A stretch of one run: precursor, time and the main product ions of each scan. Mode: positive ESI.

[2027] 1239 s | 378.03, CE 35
309.99 / 100%

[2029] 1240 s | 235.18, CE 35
86.09 / 100%

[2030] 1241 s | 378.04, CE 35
309.95 / 100%

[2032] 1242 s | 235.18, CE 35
86.12 / 100%

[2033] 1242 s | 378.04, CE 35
309.96 / 100%

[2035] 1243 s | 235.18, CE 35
86.11 / 100%

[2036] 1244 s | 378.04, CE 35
309.97 / 100%

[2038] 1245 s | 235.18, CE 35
86.12 / 100%

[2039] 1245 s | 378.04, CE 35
309.93 / 100%

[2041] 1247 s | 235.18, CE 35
86.11 / 100%

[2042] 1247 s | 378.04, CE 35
309.95 / 100%

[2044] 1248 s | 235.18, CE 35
86.11 / 100%

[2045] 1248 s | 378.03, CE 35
309.96 / 100%

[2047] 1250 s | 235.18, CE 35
86.10 / 100%

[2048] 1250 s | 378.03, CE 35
309.97 / 100%

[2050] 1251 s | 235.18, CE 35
86.10 / 100%

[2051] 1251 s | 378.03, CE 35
309.95 / 100%

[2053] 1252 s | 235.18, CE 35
86.10 / 100%

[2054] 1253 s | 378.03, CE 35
310.00 / 100%

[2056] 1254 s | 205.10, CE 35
188.09 / 100%

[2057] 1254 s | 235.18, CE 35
86.13 / 100%

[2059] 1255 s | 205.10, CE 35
188.08 / 100%

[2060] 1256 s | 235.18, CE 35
86.10 / 100%

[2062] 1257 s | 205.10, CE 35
188.08 / 100%

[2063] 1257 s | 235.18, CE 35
86.12 / 100%

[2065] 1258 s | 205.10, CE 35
188.09 / 100%

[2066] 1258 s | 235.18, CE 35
86.09 / 100%

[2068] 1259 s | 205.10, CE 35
188.08 / 100%

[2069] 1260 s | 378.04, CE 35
310.01 / 100%

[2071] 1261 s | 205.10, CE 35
188.06 / 100%

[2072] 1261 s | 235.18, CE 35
86.10 / 100%

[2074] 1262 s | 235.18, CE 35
86.12 / 100%

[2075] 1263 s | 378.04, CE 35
309.98 / 100%

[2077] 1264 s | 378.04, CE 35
309.95 / 100%

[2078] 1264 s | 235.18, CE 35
86.12 / 100%

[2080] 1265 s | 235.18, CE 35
86.11 / 100%

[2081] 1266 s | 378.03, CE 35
309.98 / 100%

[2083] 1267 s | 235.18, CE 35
86.10 / 100%

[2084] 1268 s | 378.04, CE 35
309.95 / 100%

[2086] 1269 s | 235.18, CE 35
86.11 / 100%

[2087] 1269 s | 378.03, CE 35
309.96 / 100%

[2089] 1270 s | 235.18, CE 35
86.11 / 100%

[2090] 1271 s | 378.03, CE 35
309.97 / 100%

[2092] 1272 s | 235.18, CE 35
86.11 / 100%

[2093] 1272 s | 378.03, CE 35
309.95 / 100%

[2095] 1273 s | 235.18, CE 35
86.12 / 100%

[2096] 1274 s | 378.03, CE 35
309.99 / 100%

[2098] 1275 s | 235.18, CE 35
86.11 / 100%

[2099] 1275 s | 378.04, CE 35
309.95 / 100%

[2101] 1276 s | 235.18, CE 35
86.12 / 100%

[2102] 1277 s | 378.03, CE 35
309.98 / 100%

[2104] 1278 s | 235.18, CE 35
86.11 / 100%

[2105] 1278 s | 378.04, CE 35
309.99 / 100%

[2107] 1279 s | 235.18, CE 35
86.12 / 100%

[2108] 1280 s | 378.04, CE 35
309.96 / 100%

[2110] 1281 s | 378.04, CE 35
309.97 / 100%

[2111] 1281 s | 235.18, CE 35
86.19 / 100%

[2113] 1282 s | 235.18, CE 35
86.13 / 100%

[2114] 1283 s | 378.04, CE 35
309.95 / 100%

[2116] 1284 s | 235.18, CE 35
86.13 / 100%

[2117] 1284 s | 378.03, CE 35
309.97 / 100%

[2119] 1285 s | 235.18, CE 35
86.11 / 100%

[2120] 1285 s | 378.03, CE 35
309.96 / 100%

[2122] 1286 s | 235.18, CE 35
86.12 / 100%

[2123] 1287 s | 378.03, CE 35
309.97 / 100%

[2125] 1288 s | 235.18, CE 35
86.11 / 100%

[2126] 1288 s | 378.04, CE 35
309.95 / 100%

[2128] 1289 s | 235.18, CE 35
86.10 / 100%

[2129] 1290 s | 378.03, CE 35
309.99 / 100%

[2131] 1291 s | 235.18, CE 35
86.12 / 100%

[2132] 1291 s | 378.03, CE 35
309.95 / 100%

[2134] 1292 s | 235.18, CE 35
86.12 / 100%

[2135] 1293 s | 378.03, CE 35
309.97 / 100%

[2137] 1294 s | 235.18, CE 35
86.12 / 100%

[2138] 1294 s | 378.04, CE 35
309.97 / 100%

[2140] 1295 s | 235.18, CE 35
86.10 / 100%

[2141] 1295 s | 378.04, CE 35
309.96 / 100%

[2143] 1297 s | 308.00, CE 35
175.08 / 10%
201.97 / 26%
208.10 / 7%
209.16 / 9%
216.08 / 3%
237.99 / 3%
244.03 / 85%
245.06 / 10%
266.01 / 54%
279.98 / 100%

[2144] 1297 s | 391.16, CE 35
149.05 / 79%
167.03 / 17%
259.14 / 100%
275.21 / 46%
278.94 / 23%
301.18 / 27%
317.19 / 19%
323.06 / 11%
343.06 / 12%
373.21 / 14%

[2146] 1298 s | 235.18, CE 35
86.08 / 100%

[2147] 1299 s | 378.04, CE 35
309.99 / 100%

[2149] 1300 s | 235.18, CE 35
86.12 / 100%

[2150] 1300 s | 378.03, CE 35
309.95 / 100%

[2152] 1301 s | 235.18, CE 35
86.11 / 100%

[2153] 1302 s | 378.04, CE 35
309.96 / 100%

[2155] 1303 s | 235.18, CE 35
86.09 / 100%

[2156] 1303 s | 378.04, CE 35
309.99 / 100%

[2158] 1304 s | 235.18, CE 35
86.08 / 100%

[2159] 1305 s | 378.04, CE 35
309.98 / 100%

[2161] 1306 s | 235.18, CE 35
86.09 / 100%

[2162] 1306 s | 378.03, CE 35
309.97 / 100%

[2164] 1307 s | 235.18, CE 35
86.11 / 100%

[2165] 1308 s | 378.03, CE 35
309.98 / 100%

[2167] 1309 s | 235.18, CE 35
86.11 / 100%

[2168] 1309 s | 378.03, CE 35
309.98 / 100%

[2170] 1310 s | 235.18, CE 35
86.09 / 100%

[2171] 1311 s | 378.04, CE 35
309.98 / 100%

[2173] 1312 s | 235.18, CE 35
86.08 / 100%

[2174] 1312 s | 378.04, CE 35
309.97 / 100%

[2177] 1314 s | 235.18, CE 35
86.10 / 100%

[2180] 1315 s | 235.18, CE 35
86.11 / 100%

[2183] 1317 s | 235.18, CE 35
86.09 / 100%

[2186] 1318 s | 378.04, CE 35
309.96 / 100%

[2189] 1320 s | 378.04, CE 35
309.97 / 100%

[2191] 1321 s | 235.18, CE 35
86.12 / 100%

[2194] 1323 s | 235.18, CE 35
86.10 / 100%

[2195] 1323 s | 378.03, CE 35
309.97 / 100%

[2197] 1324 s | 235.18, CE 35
86.10 / 100%

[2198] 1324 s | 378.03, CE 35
309.96 / 100%

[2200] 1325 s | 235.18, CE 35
86.09 / 100%

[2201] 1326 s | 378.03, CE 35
309.98 / 100%

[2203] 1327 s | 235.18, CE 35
86.11 / 100%

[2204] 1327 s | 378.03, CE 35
309.94 / 100%

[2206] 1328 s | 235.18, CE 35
86.14 / 100%

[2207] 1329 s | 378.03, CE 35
310.00 / 100%

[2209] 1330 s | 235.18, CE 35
86.09 / 100%

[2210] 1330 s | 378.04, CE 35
309.95 / 100%

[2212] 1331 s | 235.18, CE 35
86.18 / 100%

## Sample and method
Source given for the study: Hevea brasiliensis
MS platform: LTQ-FT (Thermo Fisher Scientific)
Sample: organism: Hevea brasiliensis; isolate: KDRI2022_MSR1_SSP002; tissue: leaf
Study: Hevea brasiliensis leaf metabolite analysis
